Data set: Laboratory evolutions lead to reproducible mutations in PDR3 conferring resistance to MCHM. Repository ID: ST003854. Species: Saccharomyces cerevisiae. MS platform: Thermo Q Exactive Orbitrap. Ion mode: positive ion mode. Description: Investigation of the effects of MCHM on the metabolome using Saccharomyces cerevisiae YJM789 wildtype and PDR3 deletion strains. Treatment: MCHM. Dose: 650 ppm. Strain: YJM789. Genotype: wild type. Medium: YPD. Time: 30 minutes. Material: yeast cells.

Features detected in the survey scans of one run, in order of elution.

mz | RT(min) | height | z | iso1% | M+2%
340.197 | 0.08 | 6.2e4 | - | - | -
101.070 | 0.09 | 1.1e5 | - | - | -
454.265 | 0.10 | 5.7e4 | - | - | -
132.036 | 0.13 | 9.8e4 | - | - | -
397.220 | 0.13 | 6.9e4 | - | - | -
370.301 | 0.14 | 8.1e4 | - | - | -
708.512 | 0.17 | 1.3e6 | 1 | 48 | -
680.481 | 0.17 | 9.0e5 | - | - | -
663.454 | 0.17 | 6.1e5 | - | - | -
421.318 | 0.18 | 1.9e6 | - | - | -
338.342 | 0.18 | 1.3e6 | - | - | -
296.243 | 0.18 | 9.1e5 | - | - | -
228.196 | 0.18 | 7.6e5 | - | - | -
226.180 | 0.18 | 5.2e5 | - | - | -
398.241 | 0.18 | 4.2e5 | - | - | -
415.212 | 0.20 | 1.9e6 | 1 | 28 | -
437.194 | 0.20 | 1.2e6 | - | - | -
298.223 | 0.20 | 1.1e6 | - | - | -
137.108 | 0.20 | 9.0e5 | - | - | -
453.167 | 0.20 | 7.3e5 | - | - | -
326.254 | 0.20 | 4.4e5 | - | - | -
89.060 | 0.20 | 2.2e5 | - | - | -
174.113 | 0.21 | 2.1e6 | - | - | -
197.129 | 0.21 | 2.0e6 | - | - | -
123.092 | 0.21 | 1.8e6 | - | - | -
270.191 | 0.21 | 1.5e6 | - | - | -
166.087 | 0.21 | 1.5e6 | - | - | -
240.145 | 0.21 | 1.2e6 | - | - | -
328.233 | 0.21 | 1.2e6 | - | - | -
212.149 | 0.21 | 5.7e5 | - | - | -
244.191 | 0.21 | 5.0e5 | - | - | -
393.210 | 0.21 | 4.0e5 | - | - | -
298.186 | 0.21 | 2.6e5 | - | - | -
136.076 | 0.21 | 1.8e5 | - | - | -
115.087 | 0.21 | 1.5e5 | - | - | -
195.123 | 0.22 | 2.2e6 | - | - | -
132.066 | 0.22 | 2.0e6 | - | - | -
344.228 | 0.22 | 1.9e6 | - | - | -
300.202 | 0.22 | 1.9e6 | - | - | -
239.149 | 0.22 | 1.7e6 | 1 | 13 | -
388.254 | 0.22 | 1.4e6 | - | - | -
277.119 | 0.22 | 1.3e6 | - | - | -
256.176 | 0.22 | 1.3e6 | - | - | -
432.281 | 0.22 | 1.2e6 | - | - | -
110.021 | 0.22 | 1.0e6 | - | - | -
125.071 | 0.22 | 8.7e5 | - | - | -
132.532 | 0.22 | 8.5e5 | - | - | -
305.157 | 0.22 | 7.9e5 | - | - | -
146.081 | 0.22 | 6.9e5 | - | - | -
161.092 | 0.22 | 6.7e5 | - | - | -
349.184 | 0.22 | 5.5e5 | - | - | -
90.056 | 0.22 | 5.2e5 | - | - | -
283.175 | 0.22 | 4.4e5 | - | - | -
129.103 | 0.22 | 4.2e5 | - | - | -
197.092 | 0.22 | 4.1e5 | - | - | -
316.130 | 0.22 | 4.0e5 | - | - | -
217.065 | 0.22 | 3.9e5 | - | - | -
229.065 | 0.22 | 3.8e5 | - | - | -
284.161 | 0.22 | 3.7e5 | - | - | -
261.145 | 0.22 | 3.5e5 | - | - | -
157.097 | 0.22 | 3.4e5 | - | - | -
91.006 | 0.22 | 3.4e5 | - | - | -
112.021 | 0.22 | 3.3e5 | - | - | -
90.508 | 0.22 | 3.0e5 | - | - | -
114.055 | 0.22 | 3.0e5 | - | - | -
485.261 | 0.22 | 2.7e5 | - | - | -
225.087 | 0.22 | 2.6e5 | - | - | -
401.263 | 0.22 | 2.2e5 | - | - | -
248.103 | 0.22 | 2.0e5 | - | - | -
128.071 | 0.22 | 1.9e5 | - | - | -
234.134 | 0.22 | 1.9e5 | - | - | -
409.184 | 0.22 | 1.8e5 | - | - | -
340.261 | 0.24 | 1.5e5 | - | - | -
173.079 | 0.24 | 1.4e5 | - | - | -
548.380 | 0.25 | 1.4e5 | - | - | -
406.244 | 0.25 | 1.2e5 | - | - | -
199.108 | 0.28 | 1.5e6 | - | - | -
162.066 | 0.28 | 3.6e5 | - | - | -
165.066 | 0.28 | 3.0e5 | - | - | -
453.210 | 0.28 | 1.9e5 | - | - | -
104.071 | 0.28 | 1.7e5 | - | - | -
125.037 | 0.28 | 1.7e5 | - | - | -
196.108 | 0.29 | 1.6e6 | - | - | -
143.082 | 0.29 | 4.9e5 | - | - | -
188.074 | 0.29 | 3.7e5 | - | - | -
183.113 | 0.29 | 3.7e5 | - | - | -
137.071 | 0.29 | 3.2e5 | - | - | -
205.962 | 0.29 | 3.0e5 | - | - | -
127.087 | 0.29 | 2.7e5 | - | - | -
344.316 | 0.29 | 2.4e5 | - | - | -
130.044 | 0.29 | 2.0e5 | - | - | -
497.236 | 0.29 | 1.7e5 | - | - | -
395.168 | 0.29 | 1.5e5 | - | - | -
272.259 | 0.29 | 1.4e5 | - | - | -
381.189 | 0.29 | 1.4e5 | - | - | -
157.109 | 0.29 | 1.2e5 | - | - | -
383.168 | 0.29 | 1.2e5 | - | - | -
477.231 | 0.29 | 1.2e5 | - | - | -
358.368 | 0.29 | 1.1e5 | - | - | -
439.195 | 0.29 | 1.0e5 | - | - | -
169.086 | 0.29 | 9.7e4 | - | - | -
355.173 | 0.29 | 9.4e4 | - | - | -
473.236 | 0.29 | 8.9e4 | - | - | -
229.119 | 0.30 | 1.4e6 | - | - | -
173.129 | 0.30 | 1.2e6 | - | - | -
274.274 | 0.30 | 5.9e5 | - | - | -
125.083 | 0.30 | 5.9e5 | - | - | -
523.325 | 0.30 | 3.5e5 | - | - | -
579.387 | 0.30 | 3.5e5 | 1 | 35 | -
130.045 | 0.30 | 2.7e5 | - | - | -
385.184 | 0.30 | 2.1e5 | - | - | -
138.078 | 0.30 | 1.8e5 | - | - | -
499.252 | 0.30 | 1.6e5 | - | - | -
441.210 | 0.30 | 1.6e5 | - | - | -
345.153 | 0.30 | 1.6e5 | - | - | -
397.220 | 0.30 | 1.6e5 | - | - | -
341.157 | 0.30 | 1.6e5 | - | - | -
413.179 | 0.30 | 1.4e5 | - | - | -
247.075 | 0.30 | 1.3e5 | - | - | -
369.225 | 0.30 | 1.3e5 | - | - | -
518.259 | 0.30 | 1.2e5 | - | - | -
433.205 | 0.30 | 1.2e5 | - | - | -
497.272 | 0.30 | 1.1e5 | - | - | -
515.246 | 0.30 | 1.0e5 | - | - | -
483.256 | 0.30 | 1.0e5 | - | - | -
141.066 | 0.30 | 1.0e5 | - | - | -
436.255 | 0.30 | 9.2e4 | - | - | -
525.304 | 0.32 | 4.3e5 | 1 | 30 | -
174.014 | 0.32 | 3.5e5 | - | - | -
711.393 | 0.32 | 2.6e5 | - | - | -
471.221 | 0.32 | 2.4e5 | - | - | -
201.033 | 0.32 | 2.4e5 | - | - | -
443.226 | 0.32 | 2.0e5 | - | - | -
261.091 | 0.32 | 2.0e5 | - | - | -
397.184 | 0.32 | 2.0e5 | - | - | -
550.629 | 0.32 | 1.9e5 | - | - | -
242.100 | 0.32 | 1.9e5 | - | - | -
369.189 | 0.32 | 1.7e5 | - | - | -
131.047 | 0.32 | 1.7e5 | - | - | -
569.382 | 0.32 | 1.6e5 | - | - | -
399.200 | 0.32 | 1.5e5 | - | - | -
245.059 | 0.32 | 1.2e5 | - | - | -
427.231 | 0.32 | 1.0e5 | - | - | -
155.129 | 0.32 | 9.7e4 | - | - | -
262.180 | 0.32 | 9.4e4 | - | - | -
244.227 | 0.32 | 9.2e4 | - | - | -
116.082 | 0.32 | 9.1e4 | - | - | -
144.066 | 0.33 | 1.7e6 | 1 | 6 | -
437.194 | 0.33 | 8.5e5 | 1 | 30 | -
84.045 | 0.33 | 7.7e5 | - | - | -
211.108 | 0.33 | 5.6e5 | - | - | -
425.215 | 0.33 | 2.6e5 | - | - | -
189.988 | 0.33 | 2.6e5 | - | - | -
159.113 | 0.33 | 2.4e5 | - | - | -
403.194 | 0.33 | 1.8e5 | - | - | -
415.194 | 0.33 | 1.7e5 | - | - | -
459.221 | 0.33 | 1.7e5 | - | - | -
455.226 | 0.33 | 1.6e5 | - | - | -
383.204 | 0.33 | 1.5e5 | - | - | -
353.157 | 0.33 | 1.4e5 | - | - | -
314.342 | 0.33 | 1.4e5 | - | - | -
439.231 | 0.33 | 1.4e5 | - | - | -
581.257 | 0.33 | 1.4e5 | - | - | -
357.152 | 0.33 | 1.4e5 | - | - | -
201.070 | 0.33 | 1.3e5 | - | - | -
411.199 | 0.33 | 1.3e5 | - | - | -
277.086 | 0.33 | 1.3e5 | - | - | -
203.103 | 0.33 | 1.3e5 | - | - | -
336.153 | 0.33 | 1.2e5 | - | - | -
288.254 | 0.33 | 1.2e5 | - | - | -
371.168 | 0.33 | 1.0e5 | - | - | -
511.252 | 0.33 | 1.0e5 | - | - | -
237.085 | 0.33 | 9.9e4 | - | - | -
247.129 | 0.33 | 9.3e4 | - | - | -
146.093 | 0.33 | 8.9e4 | - | - | -
280.137 | 0.34 | 1.4e6 | - | - | -
239.100 | 0.34 | 7.7e5 | - | - | -
170.093 | 0.34 | 6.3e5 | - | - | -
190.071 | 0.34 | 5.4e5 | - | - | -
102.056 | 0.34 | 3.3e5 | - | - | -
258.077 | 0.34 | 1.8e5 | - | - | -
120.066 | 0.34 | 1.8e5 | - | - | -
283.127 | 0.34 | 1.8e5 | - | - | -
380.180 | 0.34 | 1.4e5 | - | - | -
127.051 | 0.34 | 1.3e5 | - | - | -
362.169 | 0.34 | 1.3e5 | - | - | -
246.243 | 0.34 | 1.2e5 | - | - | -
187.108 | 0.34 | 1.2e5 | - | - | -
65.014 | 0.34 | 9.4e4 | - | - | -
172.061 | 0.34 | 9.3e4 | - | - | -
126.067 | 0.34 | 8.9e4 | - | - | -
182.082 | 0.34 | 7.5e4 | - | - | -
106.040 | 0.34 | 7.1e4 | - | - | -
146.060 | 0.36 | 2.1e6 | 1 | 10 | 16
185.092 | 0.36 | 1.9e6 | 1 | 8 | -
228.135 | 0.36 | 9.4e5 | - | - | -
162.076 | 0.36 | 8.4e5 | - | - | -
217.119 | 0.36 | 5.3e5 | - | - | -
133.061 | 0.36 | 3.1e5 | - | - | -
262.119 | 0.36 | 2.3e5 | - | - | -
